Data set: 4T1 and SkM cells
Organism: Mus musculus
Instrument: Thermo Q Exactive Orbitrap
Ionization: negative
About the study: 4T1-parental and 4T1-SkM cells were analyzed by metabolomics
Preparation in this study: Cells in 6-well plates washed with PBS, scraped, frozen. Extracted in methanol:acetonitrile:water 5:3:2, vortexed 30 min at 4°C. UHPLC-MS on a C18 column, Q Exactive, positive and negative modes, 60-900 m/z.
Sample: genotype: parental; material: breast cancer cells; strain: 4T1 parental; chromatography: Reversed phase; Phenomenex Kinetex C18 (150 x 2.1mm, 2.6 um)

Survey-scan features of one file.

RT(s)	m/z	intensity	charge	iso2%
226	184.915	3.9e4	-	-
226	119.946	3.3e4	-	-
226	387.115	3.1e4	-	-
226	844.608	3.1e4	1	-
226	859.692	2.7e4	1	-
226	401.130	2.4e4	-	-
226	873.707	2.2e4	-	-
226	218.963	2.1e4	-	-
226	341.109	2.0e4	-	-
226	215.032	1.9e4	-	-
226	830.592	1.9e4	-	-
226	217.046	1.9e4	-	-
226	778.561	1.8e4	-	-
226	170.943	1.7e4	-	-
226	857.675	1.3e4	-	-
226	122.974	1.1e4	-	-
226	858.622	1.0e4	-	-
227	262.976	8.6e4	-	-
227	155.873	6.6e4	-	-
227	168.989	6.0e4	-	-
227	156.942	5.3e4	-	-
227	145.923	4.4e4	-	-
227	137.023	4.2e4	-	-
227	201.113	3.5e4	-	-
227	128.958	3.5e4	-	-
227	212.979	3.5e4	-	-
227	129.975	3.4e4	-	-
227	157.871	3.3e4	-	-
227	221.958	3.1e4	-	-
227	184.959	2.3e4	-	-
227	198.931	2.2e4	-	-
227	138.018	2.1e4	-	-
227	378.286	1.7e4	-	-
227	203.031	1.7e4	-	-
227	792.577	1.6e4	1	-
227	871.691	1.1e4	-	-
227	189.058	8.8e3	-	-
227	156.990	1.0e5	-	-
227	234.976	9.8e4	-	-
227	235.973	8.2e4	-	-
